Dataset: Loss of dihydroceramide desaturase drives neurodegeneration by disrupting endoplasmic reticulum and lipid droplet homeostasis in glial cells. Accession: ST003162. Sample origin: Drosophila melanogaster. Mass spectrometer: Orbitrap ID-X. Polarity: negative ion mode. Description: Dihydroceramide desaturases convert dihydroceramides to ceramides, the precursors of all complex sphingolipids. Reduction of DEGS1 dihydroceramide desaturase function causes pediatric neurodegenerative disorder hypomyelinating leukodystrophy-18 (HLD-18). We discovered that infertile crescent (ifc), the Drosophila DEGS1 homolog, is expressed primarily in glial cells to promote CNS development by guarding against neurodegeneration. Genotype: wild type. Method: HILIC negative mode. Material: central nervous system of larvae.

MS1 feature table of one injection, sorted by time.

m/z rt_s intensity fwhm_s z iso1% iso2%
181.052 378 6.6e3 16 - - -
133.041 378 6.5e3 31 - - -
367.105 378 6.3e3 9 - - -
161.045 378 6.2e3 9 - - -
404.093 378 6.0e3 5 - - -
132.057 378 5.9e3 14 - - -
241.217 378 5.9e3 9 - - -
143.035 378 5.5e3 14 - - -
194.869 378 5.2e3 12 - - -
153.030 378 5.1e3 14 - - -
441.137 378 4.6e3 7 - - -
115.051 378 4.5e3 23 - - -
123.056 378 4.5e3 21 - - -
325.185 378 4.5e3 11 - - -
199.170 378 4.4e3 12 - - -
144.020 378 4.4e3 23 - - -
131.035 378 4.3e3 12 - - -
187.097 378 4.2e3 12 - - -
295.807 378 4.2e3 14 - - -
115.040 378 4.1e3 18 - - -
154.087 378 4.0e3 16 - - -
154.942 378 4.0e3 23 - - -
327.308 378 4.0e3 10 - - -
165.030 378 4.0e3 9 - - -
95.979 378 3.9e3 14 - - -
145.050 378 3.9e3 16 - - -
269.212 378 3.8e3 18 - - -
148.038 378 3.8e3 11 - - -
132.929 378 3.7e3 20 - - -
196.866 378 3.5e3 12 - - -
552.198 378 3.4e3 10 - - -
151.051 378 3.4e3 14 - - -
297.244 378 3.4e3 16 - - -
173.046 378 3.4e3 10 - - -
245.093 378 3.4e3 10 - - -
98.967 378 3.3e3 20 - - -
184.051 378 3.3e3 11 - - -
136.076 378 3.2e3 21 - - -
122.036 378 3.2e3 29 - - -
214.833 378 3.1e3 22 - - -
196.063 378 3.0e3 20 - - -
186.114 378 2.9e3 16 - - -
170.036 378 2.9e3 18 - - -
135.020 378 2.9e3 14 - - -
191.056 378 2.8e3 11 - - -
152.046 378 2.7e3 14 - - -
271.228 378 2.6e3 16 - - -
100.040 378 2.6e3 20 - - -
488.163 378 2.6e3 9 - - -
150.067 378 2.4e3 18 - - -
182.047 378 2.2e3 25 - - -
158.082 378 2.2e3 29 - - -
120.028 378 2.2e3 14 - - -
129.092 378 2.2e3 16 - - -
135.945 378 2.2e3 31 - - -
155.036 378 2.1e3 20 - - -
160.051 378 2.1e3 25 - - -
117.046 378 1.9e3 18 - - -
169.911 378 1.8e3 14 - - -
173.494 379 2.4e4 10 - - -
284.268 379 2.1e4 14 1 7 -
113.036 379 2.0e4 29 - - -
85.277 379 1.9e4 9 - - -
88.039 379 1.8e4 11 1 13 -
90.010 379 1.8e4 120 - - -
255.229 379 1.6e4 14 - - -
148.040 379 1.5e4 18 - - -
134.047 379 1.5e4 51 - - -
401.130 379 1.4e4 9 - - -
705.208 379 1.3e4 10 - - -
101.024 379 1.2e4 18 - - -
75.915 379 1.1e4 7 - - -
118.051 379 1.1e4 20 - - -
75.914 379 1.0e4 7 - - -
125.900 379 9.6e3 18 - - -
172.958 379 9.4e3 9 - - -
253.218 379 9.4e3 14 1 24 -
159.031 379 9.0e3 23 - - -
116.928 379 8.8e3 20 - - -
116.025 379 8.2e3 12 - - -
379.083 379 8.2e3 9 - - -
237.125 379 7.9e3 12 - - -
459.045 379 7.1e3 5 - - -
282.252 379 6.6e3 9 - - -
87.045 379 6.5e3 29 - - -
83.024 379 6.3e3 25 - - -
136.040 379 6.2e3 9 - - -
106.041 379 6.1e3 25 - - -
439.087 379 5.6e3 10 - - -
158.036 379 5.4e3 25 - - -
144.057 379 4.9e3 14 - - -
77.014 379 4.3e3 10 - - -
160.015 379 4.3e3 12 - - -
212.835 379 4.1e3 12 - - -
148.051 379 4.0e3 32 - - -
114.055 379 3.9e3 16 - - -
148.061 379 3.9e3 10 - - -
143.108 379 3.9e3 12 - - -
82.029 379 3.8e3 16 - - -
134.061 379 3.8e3 11 - - -
